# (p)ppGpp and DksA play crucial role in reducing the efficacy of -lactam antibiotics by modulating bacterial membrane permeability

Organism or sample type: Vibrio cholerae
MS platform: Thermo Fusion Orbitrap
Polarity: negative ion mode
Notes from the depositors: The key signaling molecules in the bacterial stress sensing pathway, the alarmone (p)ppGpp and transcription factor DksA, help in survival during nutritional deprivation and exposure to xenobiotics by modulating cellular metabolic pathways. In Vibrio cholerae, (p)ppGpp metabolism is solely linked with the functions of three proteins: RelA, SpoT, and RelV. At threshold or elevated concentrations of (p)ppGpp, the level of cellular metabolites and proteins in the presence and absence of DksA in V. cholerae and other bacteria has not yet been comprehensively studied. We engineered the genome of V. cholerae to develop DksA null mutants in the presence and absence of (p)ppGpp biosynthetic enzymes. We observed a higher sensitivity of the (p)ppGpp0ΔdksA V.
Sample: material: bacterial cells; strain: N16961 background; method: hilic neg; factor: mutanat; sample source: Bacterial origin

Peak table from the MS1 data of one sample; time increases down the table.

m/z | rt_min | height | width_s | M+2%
131.0348 | 18.61 | 7.1e3 | 243 | -
588.8347 | 18.64 | 1.1e4 | 104 | -
180.8400 | 18.64 | 6.4e3 | 146 | -
312.9270 | 18.64 | 5.3e3 | 122 | -
372.8312 | 18.64 | 5.3e3 | 171 | -
105.0191 | 18.66 | 2.8e4 | 30 | -
288.8875 | 18.66 | 1.2e4 | 636 | -
388.9128 | 18.66 | 7.1e3 | 47 | -
176.9359 | 18.66 | 4.9e3 | 53 | -
310.9345 | 18.69 | 2.9e4 | 557 | -
136.9414 | 18.69 | 4.8e3 | 134 | -
116.9723 | 18.78 | 4.9e4 | 25 | -
157.0869 | 18.78 | 3.6e4 | 95 | -
127.0011 | 18.78 | 3.4e4 | 26 | -
140.0352 | 18.78 | 5.2e3 | 111 | -
648.7910 | 18.78 | 4.8e3 | 86 | -
143.0712 | 18.90 | 3.8e4 | 129 | -
131.0712 | 18.90 | 1.3e4 | 532 | -
460.9152 | 18.90 | 9.6e3 | 164 | -
296.9189 | 18.93 | 5.4e3 | 95 | -
127.0011 | 18.96 | 3.6e4 | 21 | -
105.0191 | 18.96 | 2.9e4 | 18 | -
145.0869 | 18.96 | 1.2e4 | 152 | -
272.9698 | 18.96 | 4.9e3 | 167 | -
458.9097 | 18.96 | 4.7e3 | 27 | -
87.0086 | 18.99 | 1.7e4 | 486 | -
158.0821 | 18.99 | 5.2e3 | 78 | -
352.9451 | 19.02 | 1.1e4 | 277 | -
185.0819 | 19.02 | 8.1e3 | 83 | -
99.0086 | 19.02 | 7.4e3 | 90 | -
574.8589 | 19.02 | 4.8e3 | 14 | -
115.0399 | 19.05 | 4.0e4 | 90 | -
116.0352 | 19.05 | 1.5e4 | 380 | -
91.0035 | 19.05 | 1.2e4 | 65 | -
183.1026 | 19.05 | 5.8e3 | 138 | -
129.0191 | 19.05 | 5.4e3 | 39 | -
83.0249 | 19.08 | 3.2e4 | 40 | -
151.0511 | 19.08 | 5.3e3 | 129 | -
314.8491 | 19.08 | 4.8e3 | 16 | -
630.8201 | 19.11 | 6.0e3 | 16 | -
624.7466 | 19.11 | 5.1e3 | 60 | -
167.0713 | 19.13 | 4.6e3 | 58 | -
129.0556 | 19.22 | 4.1e4 | 59 | -
105.0192 | 19.22 | 2.8e4 | 28 | -
229.0018 | 19.22 | 8.2e3 | 222 | -
213.1497 | 19.22 | 7.1e3 | 14 | -
558.8924 | 19.22 | 6.1e3 | 155 | -
113.0606 | 19.22 | 5.7e3 | 177 | -
221.0667 | 19.22 | 5.0e3 | 43 | -
590.7494 | 19.22 | 4.7e3 | 23 | -
98.9667 | 19.25 | 5.0e4 | 39 | -
116.9723 | 19.25 | 4.5e4 | 16 | -
664.7648 | 19.25 | 5.5e3 | 106 | -
158.9117 | 19.28 | 3.3e4 | 73 | -
264.9609 | 19.28 | 1.4e4 | 267 | -
180.8399 | 19.28 | 7.5e3 | 18 | -
156.0050 | 19.28 | 5.1e3 | 106 | -
220.7929 | 19.28 | 4.8e3 | 19 | -
375.2487 | 19.28 | 4.8e3 | 18 | -
101.0242 | 19.31 | 4.7e4 | 37 | -
137.0355 | 19.31 | 1.3e4 | 120 | -
178.8429 | 19.31 | 1.0e4 | 99 | -
112.0232 | 19.31 | 5.7e3 | 53 | -
123.0198 | 19.31 | 5.4e3 | 125 | -
85.0041 | 19.34 | 6.6e3 | 34 | -
184.9943 | 19.34 | 5.4e3 | 85 | -
83.0249 | 19.37 | 3.6e4 | 14 | -
127.0011 | 19.37 | 2.9e4 | 11 | -
167.8775 | 19.37 | 2.2e4 | 789 | -
97.0405 | 19.37 | 1.2e4 | 44 | -
100.0038 | 19.37 | 9.6e3 | 27 | -
228.0082 | 19.37 | 6.5e3 | 69 | -
295.2280 | 19.37 | 6.5e3 | 14 | -
285.1823 | 19.37 | 5.0e3 | 37 | -
158.0902 | 19.37 | 4.8e3 | 166 | -
222.9681 | 19.40 | 1.6e4 | 187 | -
309.1747 | 19.40 | 1.4e4 | 9 | -
113.0354 | 19.40 | 1.0e4 | 21 | -
353.2007 | 19.40 | 9.1e3 | 9 | -
421.2269 | 19.40 | 8.2e3 | 11 | -
171.8742 | 19.40 | 7.1e3 | 78 | -
136.9910 | 19.40 | 6.9e3 | 277 | -
145.0504 | 19.40 | 6.0e3 | 74 | -
225.1861 | 19.40 | 4.9e3 | 120 | -
409.1459 | 19.43 | 2.2e4 | 9 | -
385.1014 | 19.43 | 7.8e3 | 7 | -
241.2174 | 19.46 | 3.8e4 | 11 | -
293.1796 | 19.46 | 3.4e4 | 7 | -
269.2124 | 19.46 | 2.4e4 | 739 | -
423.1616 | 19.46 | 1.6e4 | 9 | -
271.2281 | 19.46 | 1.3e4 | 9 | -
299.2593 | 19.46 | 1.1e4 | 14 | -
337.2056 | 19.46 | 1.0e4 | 11 | -
212.9893 | 19.46 | 9.2e3 | 51 | -
323.1689 | 19.46 | 8.1e3 | 7 | -
136.0402 | 19.46 | 6.8e3 | 185 | -
262.9553 | 19.46 | 5.4e3 | 53 | -
590.8141 | 19.46 | 4.9e3 | 44 | -
134.8945 | 19.49 | 3.6e4 | 11 | -
160.9113 | 19.49 | 2.6e4 | 87 | -
169.8771 | 19.49 | 1.7e4 | 367 | -
267.2331 | 19.49 | 1.7e4 | 9 | -
125.0355 | 19.49 | 9.9e3 | 59 | -
107.0249 | 19.49 | 7.5e3 | 30 | -
202.9604 | 19.49 | 6.6e3 | 98 | -
314.8491 | 19.49 | 5.8e3 | 11 | -
121.0405 | 19.49 | 5.2e3 | 35 | -
155.0461 | 19.49 | 5.0e3 | 57 | -
152.0464 | 19.49 | 4.9e3 | 30 | -
99.0198 | 19.49 | 4.8e3 | 53 | -
139.0511 | 19.49 | 4.7e3 | 85 | -
83.0249 | 19.52 | 4.4e4 | 27 | -
244.9612 | 19.52 | 1.1e4 | 58 | -
154.9472 | 19.52 | 8.2e3 | 55 | -
173.0818 | 19.52 | 5.1e3 | 25 | -
144.0566 | 19.52 | 5.0e3 | 27 | -
89.0242 | 19.55 | 4.6e4 | 53 | -
352.2132 | 19.55 | 3.3e4 | 12 | -
109.0406 | 19.55 | 2.6e4 | 67 | -
167.9832 | 19.55 | 1.5e4 | 438 | -
118.0409 | 19.55 | 1.3e4 | 32 | -
228.0045 | 19.55 | 1.2e4 | 67 | -
92.0252 | 19.55 | 1.2e4 | 104 | -
362.9380 | 19.55 | 9.7e3 | 64 | -
171.0676 | 19.55 | 9.4e3 | 9 | -
221.1547 | 19.55 | 8.6e3 | 20 | -
232.9791 | 19.55 | 8.5e3 | 129 | -
235.1215 | 19.55 | 8.5e3 | 9 | -
120.0565 | 19.55 | 8.2e3 | 23 | -
123.0562 | 19.55 | 7.7e3 | 51 | -
136.0514 | 19.55 | 7.2e3 | 39 | -
180.8400 | 19.55 | 6.1e3 | 96 | -
292.1921 | 19.55 | 6.1e3 | 14 | -
108.0202 | 19.55 | 6.0e3 | 59 | -
86.0245 | 19.55 | 5.8e3 | 64 | -
178.0622 | 19.55 | 5.7e3 | 35 | -
438.8681 | 19.55 | 5.3e3 | 71 | -
148.0515 | 19.55 | 5.1e3 | 36 | -
167.1189 | 19.55 | 4.6e3 | 16 | -
234.1501 | 19.58 | 3.1e4 | 11 | -
158.9700 | 19.58 | 3.0e4 | 141 | -
328.1687 | 19.58 | 2.4e4 | 12 | 35
337.3114 | 19.58 | 1.1e4 | 18 | -
138.0307 | 19.58 | 6.5e3 | 25 | -
134.0358 | 19.58 | 6.1e3 | 28 | -
116.0252 | 19.58 | 5.9e3 | 28 | -
127.0763 | 19.58 | 5.6e3 | 288 | -
306.8535 | 19.58 | 4.7e3 | 106 | -
604.7827 | 19.58 | 4.7e3 | 67 | -
112.0402 | 19.58 | 4.6e3 | 37 | -
224.1657 | 19.61 | 2.6e4 | 76 | -
106.0409 | 19.61 | 2.5e4 | 34 | -
196.9943 | 19.61 | 1.5e4 | 87 | -
172.0628 | 19.61 | 1.3e4 | 20 | -
168.9805 | 19.61 | 1.2e4 | 124 | -
311.2957 | 19.61 | 1.1e4 | 12 | -
157.0519 | 19.61 | 1.0e4 | 18 | -
148.0259 | 19.61 | 8.0e3 | 30 | -
666.0604 | 19.61 | 7.1e3 | 11 | -
130.0409 | 19.61 | 7.1e3 | 34 | -
114.9361 | 19.61 | 6.5e3 | 39 | -
215.0329 | 19.61 | 4.7e3 | 111 | -
280.9381 | 19.61 | 4.7e3 | 41 | -
167.9870 | 19.61 | 4.7e3 | 57 | -
116.9723 | 19.64 | 4.3e4 | 11 | -
179.0381 | 19.64 | 3.8e4 | 142 | -
172.9578 | 19.64 | 3.5e4 | 185 | -
123.9019 | 19.64 | 2.4e4 | 35 | -
467.2441 | 19.64 | 1.6e4 | 11 | -
171.0676 | 19.64 | 9.0e3 | 11 | -
206.1551 | 19.64 | 9.0e3 | 9 | -
156.0012 | 19.64 | 7.9e3 | 159 | -
125.8989 | 19.64 | 7.3e3 | 50 | -
436.8706 | 19.64 | 7.3e3 | 257 | -
564.7900 | 19.67 | 1.1e4 | 59 | -
348.9253 | 19.67 | 9.0e3 | 16 | -
132.0566 | 19.67 | 6.6e3 | 50 | -
394.9051 | 19.67 | 6.3e3 | 11 | -
404.9525 | 19.67 | 6.2e3 | 18 | -
396.9021 | 19.67 | 6.0e3 | 16 | -
360.9440 | 19.67 | 5.4e3 | 9 | -
530.8500 | 19.67 | 5.2e3 | 46 | -
468.8679 | 19.67 | 5.1e3 | 27 | -
144.0453 | 19.67 | 5.0e3 | 28 | -
91.0300 | 19.70 | 2.3e4 | 53 | -
382.8864 | 19.70 | 1.3e4 | 18 | -
380.8896 | 19.70 | 9.6e3 | 11 | -
440.9108 | 19.70 | 9.5e3 | 9 | -
414.3591 | 19.70 | 9.5e3 | 20 | -
408.9466 | 19.70 | 9.1e3 | 20 | -
164.0208 | 19.70 | 7.9e3 | 73 | -
344.9313 | 19.70 | 7.2e3 | 34 | -
338.8935 | 19.70 | 6.8e3 | 392 | -
442.9076 | 19.70 | 6.0e3 | 18 | -
410.8262 | 19.70 | 5.3e3 | 30 | -
374.9856 | 19.70 | 4.8e3 | 12 | -
409.3115 | 19.73 | 8.5e3 | 18 | -
122.0358 | 19.73 | 6.7e3 | 149 | -
416.8480 | 19.73 | 5.4e3 | 37 | -
414.8505 | 19.73 | 5.4e3 | 74 | -
